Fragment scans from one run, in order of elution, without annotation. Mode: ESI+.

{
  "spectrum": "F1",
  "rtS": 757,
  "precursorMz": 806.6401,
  "peakList": [[125.012, 4], [146.994, 20], [173.146, 2], [184.089, 100], [185.093, 7], [491.296, 2], [601.574, 5], [602.577, 3], [603.658, 2], [623.554, 13], [624.560, 8], [747.559, 11], [748.565, 6], [806.641, 18]]
}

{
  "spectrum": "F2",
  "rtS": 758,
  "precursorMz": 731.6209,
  "peakList": [[95.093, 8], [109.109, 8], [123.127, 9], [184.089, 69], [265.274, 12], [306.307, 9], [307.325, 16], [337.303, 17], [339.320, 100], [340.321, 28], [341.328, 8], [392.327, 26], [589.571, 96], [590.575, 52]]
}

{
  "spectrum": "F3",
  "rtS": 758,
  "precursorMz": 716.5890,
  "peakList": [[123.125, 5], [125.009, 5], [179.199, 3], [184.089, 100], [185.092, 9], [239.252, 6], [263.258, 7], [313.302, 5], [339.317, 5], [575.551, 39], [576.556, 12], [577.568, 13], [577.686, 4], [578.569, 7]]
}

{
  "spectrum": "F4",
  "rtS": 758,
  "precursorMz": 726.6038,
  "peakList": [[147.128, 8], [203.195, 8], [279.290, 10], [337.302, 100], [338.306, 33], [339.316, 37], [361.303, 35], [362.307, 8], [364.292, 12], [390.311, 17], [391.312, 9], [585.571, 24], [586.575, 8], [589.569, 25]]
}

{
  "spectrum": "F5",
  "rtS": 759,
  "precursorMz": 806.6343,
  "peakList": [[146.993, 23], [184.088, 100], [185.092, 6], [193.063, 2], [524.352, 2], [601.569, 5], [602.572, 2], [623.549, 10], [624.558, 7], [625.564, 2], [747.558, 13], [748.556, 5], [749.560, 2], [806.629, 11]]
}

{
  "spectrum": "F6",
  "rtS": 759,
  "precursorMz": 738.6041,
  "peakList": [[105.077, 13], [109.109, 15], [171.129, 13], [184.087, 28], [280.322, 31], [293.307, 16], [361.303, 100], [361.360, 11], [362.305, 34], [378.310, 23], [379.311, 13], [452.352, 13], [597.581, 14], [601.568, 49]]
}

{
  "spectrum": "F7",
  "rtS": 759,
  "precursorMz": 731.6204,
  "peakList": [[109.108, 11], [184.087, 65], [247.264, 7], [307.324, 10], [308.322, 9], [337.300, 19], [338.306, 9], [339.317, 100], [340.321, 39], [390.306, 8], [392.324, 24], [589.568, 78], [590.571, 27], [591.578, 8]]
}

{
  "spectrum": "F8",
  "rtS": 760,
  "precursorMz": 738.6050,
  "peakList": [[133.110, 9], [171.129, 10], [184.088, 23], [203.197, 21], [269.250, 10], [280.322, 13], [313.297, 8], [361.303, 100], [362.306, 24], [363.305, 8], [378.307, 25], [379.311, 10], [597.579, 11], [601.569, 22]]
}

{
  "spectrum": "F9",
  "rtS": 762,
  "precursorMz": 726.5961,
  "peakList": [[119.092, 10], [203.193, 8], [292.321, 9], [305.306, 8], [337.298, 100], [338.302, 27], [339.312, 27], [361.300, 25], [363.315, 8], [364.284, 10], [390.305, 22], [392.319, 7], [585.565, 13], [589.562, 7]]
}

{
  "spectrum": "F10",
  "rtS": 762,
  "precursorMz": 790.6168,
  "peakList": [[125.007, 4], [184.086, 100], [185.089, 11], [605.593, 14], [606.597, 6], [651.578, 3], [788.674, 3]]
}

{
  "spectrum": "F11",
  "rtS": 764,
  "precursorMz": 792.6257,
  "peakList": [[125.005, 3], [184.081, 100], [185.084, 7], [186.087, 2], [605.579, 14], [606.579, 12], [651.566, 2], [653.581, 3], [792.630, 5]]
}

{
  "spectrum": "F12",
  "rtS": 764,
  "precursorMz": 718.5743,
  "peakList": [[95.088, 5], [165.173, 6], [184.081, 67], [239.249, 5], [265.261, 7], [283.290, 4], [308.308, 7], [313.283, 9], [339.302, 10], [575.530, 16], [576.533, 7], [577.546, 100], [578.550, 35], [579.556, 13]]
}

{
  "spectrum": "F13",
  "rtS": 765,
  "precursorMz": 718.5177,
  "peakList": [[95.081, 5], [184.067, 38], [239.228, 7], [247.235, 3], [265.243, 9], [308.285, 7], [313.266, 4], [314.264, 3], [339.279, 10], [575.484, 7], [576.492, 6], [577.502, 100], [578.506, 45], [579.512, 12]]
}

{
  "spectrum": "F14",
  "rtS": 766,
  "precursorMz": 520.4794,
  "peakList": [[75.929, 6], [122.102, 6], [137.127, 6], [149.124, 7], [221.212, 7], [227.078, 6], [252.252, 17], [253.254, 10], [256.247, 8], [264.252, 100], [265.255, 36], [266.270, 7], [282.262, 25], [283.263, 10]]
}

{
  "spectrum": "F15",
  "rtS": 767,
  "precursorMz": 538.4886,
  "peakList": [[252.253, 13], [256.248, 2], [264.253, 100], [265.256, 18], [282.263, 17], [283.266, 4], [520.478, 4]]
}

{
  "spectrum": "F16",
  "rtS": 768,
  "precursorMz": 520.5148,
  "peakList": [[252.271, 14], [253.274, 3], [256.266, 4], [264.271, 100], [265.274, 23], [266.276, 2], [282.281, 21], [283.282, 4], [520.511, 2]]
}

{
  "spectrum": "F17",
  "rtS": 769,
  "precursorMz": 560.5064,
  "peakList": [[93.069, 3], [107.086, 3], [173.099, 3], [193.120, 2], [266.176, 2], [299.169, 3], [447.430, 2], [467.471, 2], [488.294, 4], [498.396, 2], [498.547, 2], [542.513, 2], [558.483, 3], [560.506, 100]]
}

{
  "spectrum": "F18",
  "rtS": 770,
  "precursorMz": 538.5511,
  "peakList": [[252.283, 22], [253.286, 3], [256.278, 2], [264.286, 100], [264.816, 3], [265.287, 34], [266.290, 2], [282.296, 29], [283.298, 5], [520.538, 4]]
}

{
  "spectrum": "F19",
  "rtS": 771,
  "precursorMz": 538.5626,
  "peakList": [[252.288, 17], [253.292, 3], [256.283, 2], [264.291, 100], [265.293, 27], [282.301, 23], [283.305, 4], [520.549, 4]]
}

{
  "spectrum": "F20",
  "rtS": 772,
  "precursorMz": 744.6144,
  "peakList": [[121.109, 5], [184.087, 100], [185.091, 8], [239.256, 4], [265.269, 5], [320.290, 4], [339.312, 8], [601.564, 21], [602.567, 5], [603.581, 41], [603.662, 7], [604.588, 11], [605.598, 18], [742.632, 5]]
}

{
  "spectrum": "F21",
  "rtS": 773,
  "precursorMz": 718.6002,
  "peakList": [[109.110, 6], [121.111, 4], [123.125, 3], [135.128, 3], [184.088, 6], [239.257, 7], [265.274, 10], [308.323, 7], [309.325, 3], [313.300, 4], [339.317, 7], [577.568, 100], [578.570, 40], [579.576, 10]]
}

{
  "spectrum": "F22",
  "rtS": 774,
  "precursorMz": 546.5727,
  "peakList": [[137.140, 4], [189.178, 6], [220.252, 5], [250.277, 9], [262.276, 100], [263.280, 14], [264.290, 35], [265.302, 5], [280.290, 7], [290.310, 5], [308.324, 4], [314.219, 4], [326.288, 4], [528.552, 4]]
}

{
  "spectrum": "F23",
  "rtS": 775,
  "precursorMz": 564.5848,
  "peakList": [[250.274, 11], [251.279, 3], [262.276, 100], [263.278, 21], [264.291, 14], [265.293, 3], [280.288, 18], [281.290, 3], [282.302, 2], [284.319, 2], [546.572, 3], [547.575, 2]]
}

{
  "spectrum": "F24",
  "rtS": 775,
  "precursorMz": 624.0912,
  "peakList": [[290.952, 2], [351.988, 3], [394.005, 5], [396.003, 3], [414.007, 2], [416.005, 2], [456.023, 2], [476.034, 5], [478.030, 6], [540.055, 14], [558.065, 5], [622.085, 100], [622.171, 3], [624.088, 5]]
}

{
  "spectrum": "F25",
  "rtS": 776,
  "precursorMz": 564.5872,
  "peakList": [[250.276, 11], [251.279, 3], [252.293, 4], [262.277, 100], [263.281, 22], [264.293, 39], [265.296, 7], [280.288, 15], [281.291, 2], [282.303, 10], [284.323, 3], [290.308, 3], [528.560, 2], [546.575, 6]]
}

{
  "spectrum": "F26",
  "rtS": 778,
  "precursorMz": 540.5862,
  "peakList": [[252.292, 12], [256.289, 52], [257.291, 7], [264.294, 100], [265.296, 33], [266.308, 41], [267.311, 7], [282.306, 22], [284.321, 82], [285.325, 10], [302.334, 12], [504.557, 7], [522.574, 71], [523.577, 29]]
}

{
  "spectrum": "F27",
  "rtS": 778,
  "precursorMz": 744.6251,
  "peakList": [[137.143, 6], [151.161, 5], [163.165, 5], [184.090, 24], [185.093, 6], [247.265, 7], [265.275, 11], [308.322, 8], [339.318, 6], [601.576, 9], [603.591, 100], [604.597, 42], [605.597, 12], [606.596, 5]]
}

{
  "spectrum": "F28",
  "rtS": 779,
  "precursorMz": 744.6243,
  "peakList": [[95.095, 4], [121.113, 7], [123.125, 5], [135.128, 6], [149.144, 8], [184.089, 16], [247.265, 5], [263.263, 5], [265.277, 12], [308.323, 7], [339.317, 5], [603.591, 100], [604.596, 39], [605.602, 12]]
}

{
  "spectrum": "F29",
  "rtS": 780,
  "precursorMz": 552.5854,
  "peakList": [[250.274, 4], [252.293, 6], [256.286, 6], [264.292, 35], [265.296, 12], [266.308, 17], [267.308, 3], [278.311, 100], [279.316, 33], [282.305, 3], [296.323, 26], [297.329, 4], [534.572, 5], [535.576, 4]]
}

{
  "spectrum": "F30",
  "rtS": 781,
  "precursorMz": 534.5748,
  "peakList": [[79.920, 10], [95.094, 10], [117.959, 9], [233.244, 9], [262.281, 17], [264.294, 100], [266.311, 23], [278.313, 52], [279.313, 16], [282.303, 24], [297.333, 9], [409.223, 9], [531.534, 10], [532.447, 9]]
}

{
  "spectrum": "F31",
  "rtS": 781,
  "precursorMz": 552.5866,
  "peakList": [[135.130, 3], [250.274, 14], [252.290, 11], [256.283, 4], [264.293, 100], [265.297, 17], [266.309, 10], [268.293, 4], [278.310, 67], [279.313, 22], [282.305, 19], [296.321, 17], [297.325, 6], [534.574, 8]]
}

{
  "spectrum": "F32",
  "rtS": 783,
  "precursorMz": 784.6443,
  "peakList": [[90.907, 7], [104.116, 7], [147.129, 8], [158.199, 7], [167.988, 8], [183.138, 6], [184.086, 100], [185.085, 17], [187.168, 11], [394.234, 6], [408.463, 7], [460.458, 8], [601.556, 7], [723.579, 7]]
}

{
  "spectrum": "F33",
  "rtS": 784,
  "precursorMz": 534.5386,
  "peakList": [[71.944, 7], [109.101, 9], [121.106, 8], [137.143, 7], [218.269, 7], [250.262, 14], [252.272, 8], [264.276, 100], [265.281, 12], [278.293, 22], [279.293, 8], [282.287, 27], [296.301, 18], [317.806, 7]]
}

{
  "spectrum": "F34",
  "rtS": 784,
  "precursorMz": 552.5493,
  "peakList": [[250.258, 18], [251.261, 5], [252.274, 15], [264.275, 100], [265.278, 19], [266.288, 8], [268.270, 4], [270.285, 3], [278.292, 38], [279.294, 9], [282.287, 20], [283.289, 5], [296.301, 6], [534.536, 3]]
}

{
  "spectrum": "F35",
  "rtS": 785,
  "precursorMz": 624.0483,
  "peakList": [[269.942, 2], [290.938, 3], [353.961, 2], [393.981, 5], [413.988, 3], [415.981, 4], [455.996, 7], [476.004, 4], [478.004, 10], [540.020, 15], [541.026, 2], [558.028, 3], [622.046, 100], [624.049, 3]]
}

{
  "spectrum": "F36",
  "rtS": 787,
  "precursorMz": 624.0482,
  "peakList": [[269.940, 2], [274.937, 3], [331.962, 3], [393.981, 6], [413.985, 3], [415.988, 3], [476.007, 2], [478.000, 9], [540.018, 20], [541.026, 3], [558.028, 6], [622.046, 100], [624.050, 5]]
}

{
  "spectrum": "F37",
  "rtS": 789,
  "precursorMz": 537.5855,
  "peakList": [[114.015, 5], [115.087, 6], [123.098, 7], [186.113, 7], [217.035, 6], [262.280, 7], [264.293, 61], [265.299, 10], [281.319, 28], [282.306, 100], [283.309, 23], [284.314, 6], [299.334, 27], [535.375, 10]]
}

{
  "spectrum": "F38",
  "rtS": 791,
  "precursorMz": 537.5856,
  "peakList": [[95.092, 4], [254.270, 5], [256.306, 4], [264.294, 22], [265.299, 6], [265.923, 4], [275.098, 4], [281.322, 12], [282.236, 4], [282.306, 100], [283.307, 20], [299.334, 23], [300.333, 5], [537.587, 3]]
}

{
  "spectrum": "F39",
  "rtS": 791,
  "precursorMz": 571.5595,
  "peakList": [[123.054, 8], [154.146, 9], [195.926, 9], [215.197, 7], [231.112, 8], [231.151, 8], [247.228, 8], [255.317, 7], [283.302, 8], [371.294, 8], [403.253, 7], [446.339, 7], [555.489, 8], [571.560, 100]]
}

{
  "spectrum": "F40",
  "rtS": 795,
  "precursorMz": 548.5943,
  "peakList": [[107.098, 7], [121.115, 7], [135.133, 7], [162.115, 7], [163.163, 7], [252.289, 16], [264.294, 100], [265.294, 14], [281.339, 7], [282.303, 23], [292.324, 18], [296.362, 7], [532.545, 7], [546.471, 7]]
}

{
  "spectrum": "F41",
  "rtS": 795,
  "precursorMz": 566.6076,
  "peakList": [[236.260, 11], [252.293, 13], [253.297, 2], [264.294, 100], [265.298, 21], [266.303, 3], [280.328, 3], [282.306, 17], [283.312, 3], [292.329, 16], [293.331, 4], [310.341, 2], [548.594, 5]]
}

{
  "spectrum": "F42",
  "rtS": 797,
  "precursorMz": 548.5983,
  "peakList": [[96.096, 4], [123.126, 4], [169.043, 4], [236.261, 19], [237.265, 3], [247.271, 6], [252.297, 18], [264.294, 100], [265.298, 14], [266.315, 4], [282.304, 22], [285.333, 3], [292.332, 5], [545.434, 6]]
}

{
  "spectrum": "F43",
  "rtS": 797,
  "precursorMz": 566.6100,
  "peakList": [[236.261, 24], [237.266, 3], [252.295, 14], [253.298, 3], [254.274, 5], [264.296, 100], [265.299, 18], [266.301, 3], [282.308, 22], [283.311, 4], [292.329, 17], [293.334, 3], [310.340, 3], [548.597, 3]]
}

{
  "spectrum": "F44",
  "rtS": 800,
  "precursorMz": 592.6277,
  "peakList": [[160.901, 2], [236.265, 3], [250.277, 13], [251.280, 4], [262.279, 100], [262.319, 3], [263.283, 31], [264.293, 9], [280.293, 22], [281.292, 7], [312.358, 3], [556.607, 3], [574.611, 11], [575.618, 3]]
}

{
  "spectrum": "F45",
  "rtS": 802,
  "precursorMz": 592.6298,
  "peakList": [[135.131, 5], [250.279, 12], [251.280, 5], [262.280, 100], [262.321, 6], [263.284, 32], [264.296, 20], [265.291, 9], [280.293, 16], [281.298, 6], [367.266, 5], [574.633, 7], [589.451, 5], [590.448, 6]]
}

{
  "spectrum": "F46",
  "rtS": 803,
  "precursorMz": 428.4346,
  "peakList": [[128.126, 4], [149.152, 4], [182.958, 4], [197.149, 4], [203.128, 4], [272.227, 4], [277.080, 4], [283.152, 4], [299.199, 6], [370.297, 4], [371.287, 4], [389.247, 6], [426.418, 4], [428.433, 100]]
}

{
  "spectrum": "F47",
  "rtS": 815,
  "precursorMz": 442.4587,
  "peakList": [[132.133, 8], [169.212, 9], [193.084, 11], [197.149, 9], [229.070, 7], [245.201, 10], [246.214, 10], [251.117, 12], [253.137, 11], [348.127, 9], [354.386, 10], [429.354, 12], [433.512, 8], [442.459, 100]]
}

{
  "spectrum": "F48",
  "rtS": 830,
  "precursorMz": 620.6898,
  "peakList": [[262.293, 100], [263.291, 52], [264.306, 39], [269.974, 40], [280.306, 31], [289.002, 31], [292.031, 29], [340.421, 32], [394.034, 46], [476.065, 40], [478.056, 60], [493.076, 31], [540.090, 91], [542.099, 34]]
}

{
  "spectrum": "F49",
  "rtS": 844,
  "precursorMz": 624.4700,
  "peakList": [[225.990, 9], [274.975, 7], [332.001, 14], [374.023, 7], [394.028, 8], [402.269, 7], [456.061, 12], [478.059, 19], [540.087, 18], [541.093, 7], [558.087, 7], [622.118, 100], [622.313, 7], [624.471, 9]]
}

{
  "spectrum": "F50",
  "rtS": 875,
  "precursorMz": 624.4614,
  "peakList": [[185.973, 6], [289.245, 10], [289.976, 6], [353.006, 7], [359.218, 6], [397.024, 6], [416.043, 7], [476.108, 6], [478.055, 15], [479.050, 8], [540.073, 14], [622.111, 100], [622.195, 10], [624.461, 17]]
}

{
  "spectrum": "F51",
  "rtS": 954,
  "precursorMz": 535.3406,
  "peakList": [[153.167, 11], [160.119, 12], [264.281, 7], [282.284, 7], [287.117, 7], [297.294, 7], [312.999, 8], [318.800, 7], [323.174, 10], [401.229, 10], [487.334, 9], [493.422, 11], [532.256, 7], [535.338, 100]]
}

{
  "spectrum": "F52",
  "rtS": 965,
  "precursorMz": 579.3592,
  "peakList": [[126.079, 9], [239.014, 11], [369.172, 8], [392.437, 8], [445.274, 7], [453.217, 7], [461.267, 6], [577.367, 8], [577.410, 6], [577.456, 9], [579.362, 100]]
}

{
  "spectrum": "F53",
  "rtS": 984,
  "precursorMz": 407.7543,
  "peakList": [[124.999, 73], [155.015, 23], [163.014, 91], [166.060, 33], [170.995, 38], [184.071, 100], [185.008, 23], [187.005, 28], [256.001, 28], [333.151, 27], [335.167, 83], [336.178, 27], [337.180, 69], [355.194, 52]]
}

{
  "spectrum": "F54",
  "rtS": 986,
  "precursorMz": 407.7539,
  "peakList": [[125.000, 58], [163.015, 71], [170.992, 29], [181.024, 31], [184.071, 57], [256.001, 22], [264.265, 20], [333.151, 25], [335.166, 100], [336.179, 27], [337.180, 95], [338.186, 20], [353.178, 35], [355.191, 80]]
}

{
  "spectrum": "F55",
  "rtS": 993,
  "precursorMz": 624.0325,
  "peakList": [[331.953, 2], [351.961, 2], [393.970, 4], [413.977, 3], [415.969, 3], [455.985, 3], [475.995, 4], [477.990, 7], [540.005, 13], [541.009, 2], [558.015, 5], [622.029, 100], [624.034, 4]]
}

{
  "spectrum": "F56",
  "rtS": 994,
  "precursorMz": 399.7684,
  "peakList": [[113.962, 27], [115.959, 79], [124.998, 23], [133.973, 43], [163.012, 28], [220.860, 24], [229.922, 24], [247.930, 25], [290.927, 23], [295.191, 39], [321.209, 57], [339.218, 100], [395.964, 23], [397.957, 26]]
}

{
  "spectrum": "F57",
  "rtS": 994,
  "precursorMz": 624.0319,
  "peakList": [[331.952, 2], [393.971, 4], [413.975, 3], [415.971, 3], [455.985, 3], [475.994, 3], [477.989, 6], [540.004, 15], [541.008, 3], [558.016, 5], [622.029, 100], [624.034, 3]]
}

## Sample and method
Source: Homo sapiens
Instrument: maXis
This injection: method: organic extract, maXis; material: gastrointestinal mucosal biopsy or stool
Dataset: Human dataset
Repository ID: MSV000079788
